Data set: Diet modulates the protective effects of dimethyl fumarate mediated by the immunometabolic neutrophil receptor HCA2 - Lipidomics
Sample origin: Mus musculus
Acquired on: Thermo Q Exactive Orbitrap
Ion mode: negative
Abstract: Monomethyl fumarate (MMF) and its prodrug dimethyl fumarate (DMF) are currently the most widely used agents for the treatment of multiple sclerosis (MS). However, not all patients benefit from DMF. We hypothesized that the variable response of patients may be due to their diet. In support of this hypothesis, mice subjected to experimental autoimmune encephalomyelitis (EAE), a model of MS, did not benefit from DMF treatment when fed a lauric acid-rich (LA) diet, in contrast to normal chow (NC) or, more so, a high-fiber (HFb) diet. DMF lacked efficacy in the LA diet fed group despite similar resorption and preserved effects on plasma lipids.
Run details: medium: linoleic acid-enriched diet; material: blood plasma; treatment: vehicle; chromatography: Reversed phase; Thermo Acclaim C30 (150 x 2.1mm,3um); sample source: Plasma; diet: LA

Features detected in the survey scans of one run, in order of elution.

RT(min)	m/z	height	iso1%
6.95	843.519	5.3e4	-
6.95	730.546	4.7e4	-
7.00	816.540	3.6e5	52
7.00	806.495	1.9e5	43
7.00	378.153	8.2e4	-
7.00	531.441	4.7e4	-
7.05	969.609	8.2e5	80
7.05	858.472	6.5e5	41
7.05	1506.753	6.1e5	86
7.05	1189.756	4.9e5	80
7.05	926.459	3.9e5	71
7.05	792.540	2.9e5	37
7.05	994.446	2.8e5	47
7.05	838.539	2.5e5	48
7.05	736.520	2.5e5	41
7.05	652.456	2.4e5	-
7.05	1485.952	1.5e5	-
7.05	1575.743	1.3e5	-
7.05	718.467	1.1e5	-
7.05	780.517	9.7e4	-
7.05	756.518	7.8e4	-
7.05	892.571	5.9e4	-
7.09	749.545	8.1e5	38
7.09	1423.048	3.9e5	79
7.09	966.548	3.6e5	64
7.09	916.533	3.4e5	64
7.09	689.524	3.1e5	-
7.09	1560.023	2.0e5	-
7.09	1034.534	1.9e5	-
7.09	768.481	1.7e5	-
7.09	924.475	1.7e5	50
7.09	1062.434	1.5e5	-
7.09	601.470	1.3e5	-
7.09	686.476	1.1e5	-
7.09	1102.523	9.7e4	-
7.09	1595.030	8.0e4	-
7.14	949.512	5.9e5	-
7.14	1017.501	3.6e5	44
7.14	1492.037	2.7e5	-
7.14	1449.061	2.3e5	-
7.14	1085.487	2.3e5	40
7.14	918.546	2.1e5	-
7.14	789.576	1.9e5	-
7.14	759.567	1.9e5	-
7.14	1517.049	1.8e5	108
7.14	1515.089	1.7e5	-
7.14	1586.040	1.7e5	-
7.14	1426.003	1.5e5	-
7.14	1694.999	1.4e5	-
7.14	735.523	1.2e5	-
7.14	712.538	1.2e5	-
7.14	1052.507	1.2e5	-
7.14	1034.486	9.5e4	-
7.19	816.502	7.4e5	43
7.19	884.489	3.9e5	50
7.19	952.476	2.7e5	45
7.19	984.520	2.3e5	52
7.19	1020.463	1.9e5	-
7.19	1088.450	1.3e5	-
7.19	925.550	9.6e4	-
7.19	1120.494	7.4e4	-
7.19	1221.460	5.5e4	-
7.19	946.461	5.0e4	-
7.24	1167.701	8.4e5	67
7.24	1151.706	6.3e5	62
7.24	1474.826	5.5e5	82
7.24	794.499	4.7e5	42
7.24	645.510	3.6e5	-
7.24	1081.700	3.6e5	-
7.24	1502.040	1.9e5	86
7.24	1689.039	1.6e5	-
7.24	1500.081	1.5e5	-
7.24	1636.058	1.4e5	-
7.24	1571.032	1.4e5	-
7.24	1757.024	1.3e5	-
7.24	1235.688	1.1e5	-
7.24	1638.014	1.0e5	-
7.24	1825.016	8.3e4	-
7.24	1569.076	7.0e4	-
7.24	1156.440	6.5e4	-
7.24	781.573	6.3e4	-
7.24	1739.045	6.0e4	-
7.29	934.505	7.9e5	47
7.29	630.478	5.4e5	43
7.29	1002.492	5.2e5	52
7.29	1396.794	4.9e5	70
7.29	760.558	4.4e5	-
7.29	1070.479	3.4e5	47
7.29	1127.706	3.4e5	60
7.29	1287.743	3.2e5	-
7.29	1138.467	2.0e5	-
7.29	1553.060	1.8e5	-
7.29	1620.043	1.5e5	90
7.29	819.517	1.4e5	-
7.29	873.670	1.1e5	-
7.29	1053.509	6.3e4	-
7.29	910.545	6.2e4	-
7.33	634.446	2.0e5	-
7.33	719.488	1.6e5	45
7.33	1628.088	8.9e4	-
7.33	1214.497	8.4e4	-
7.38	592.435	9.5e5	36
7.38	481.426	8.0e5	30
7.38	1010.536	5.8e5	56
7.38	760.492	4.2e5	43
7.38	815.546	4.0e5	-
7.38	1078.523	3.1e5	49
7.38	771.566	2.5e5	51
7.38	1146.510	1.9e5	60
7.38	918.587	1.4e5	-
7.38	720.445	1.1e5	-
7.38	1646.065	9.9e4	114
7.38	864.532	9.3e4	-
7.38	1665.042	8.4e4	-
7.38	1714.051	7.8e4	125
7.44	818.556	7.4e5	50
7.44	960.520	7.3e5	46
7.44	1604.089	4.1e5	97
7.44	1028.507	3.9e5	52
7.44	660.462	3.2e5	-
7.44	1672.078	3.0e5	89
7.44	1096.494	2.1e5	61
7.44	1740.065	2.1e5	107
7.44	1528.056	1.5e5	106
7.44	1578.070	1.5e5	80
7.44	1826.025	1.5e5	103
7.44	1597.053	1.3e5	-
7.44	770.499	1.3e5	-
7.44	1164.483	1.0e5	-
7.44	1478.040	9.8e4	-
7.44	1732.021	9.1e4	80
7.44	1475.079	8.0e4	-
7.44	1422.810	7.6e4	-
7.44	828.557	7.4e4	-
7.44	1800.015	5.3e4	-
7.44	936.558	5.1e4	-
7.49	1504.058	1.0e6	81
7.49	978.491	9.8e5	43
7.49	901.545	9.6e5	48
7.49	1572.045	7.7e5	91
7.49	721.550	6.7e5	42
7.49	1640.034	6.0e5	88
7.49	1046.478	5.9e5	52
7.49	1554.073	5.8e5	83
7.49	842.555	5.1e5	56
7.49	1622.061	3.7e5	117
7.49	1708.024	3.6e5	106
7.49	788.547	3.2e5	-
7.49	661.529	3.2e5	42
7.49	1114.465	3.0e5	54
7.49	1690.051	2.9e5	107
7.49	1758.038	2.3e5	-
7.49	870.585	2.3e5	41
7.49	1776.013	2.1e5	-
7.49	791.518	1.9e5	-
7.49	1182.452	1.7e5	66
7.49	886.543	1.6e5	-
7.49	1808.052	1.5e5	-
7.49	954.533	1.5e5	-
7.49	927.537	1.1e5	-
7.49	899.492	1.0e5	-
7.49	821.518	9.6e4	-
7.54	710.477	6.4e5	-
7.54	1472.825	5.6e5	93
7.54	868.571	2.1e5	-
7.54	405.189	1.7e5	-
7.54	927.492	8.6e4	-
7.54	700.482	6.3e4	-
7.60	781.488	6.1e5	54
7.60	1530.073	4.8e5	97
7.60	1598.062	3.5e5	111
7.60	795.519	2.4e5	-
7.60	1666.049	2.3e5	122
7.60	1372.794	2.2e5	-
7.60	572.490	2.2e5	-
7.60	1716.070	1.8e5	-
7.60	1734.045	1.8e5	-
7.60	526.484	1.7e5	-
7.60	745.504	1.3e5	45
7.60	1878.050	1.1e5	-
7.60	1802.037	1.1e5	128
7.66	1271.748	9.0e5	61
7.66	632.493	8.7e5	-
7.66	836.545	6.7e5	-
7.66	1004.507	5.8e5	-
7.66	907.535	5.1e5	-
7.66	924.577	4.8e5	-
7.66	1556.087	4.5e5	128
7.66	844.570	4.5e5	53
7.66	1580.089	4.0e5	92
7.66	700.537	4.0e5	-
7.66	705.556	3.9e5	-
7.66	1693.065	3.3e5	-
7.66	1072.494	2.9e5	-
7.66	614.482	2.9e5	40
7.66	1648.078	2.4e5	90
7.66	1760.053	1.6e5	140
7.66	846.587	1.4e5	-
7.66	748.570	7.9e4	-
7.70	786.508	7.0e5	50
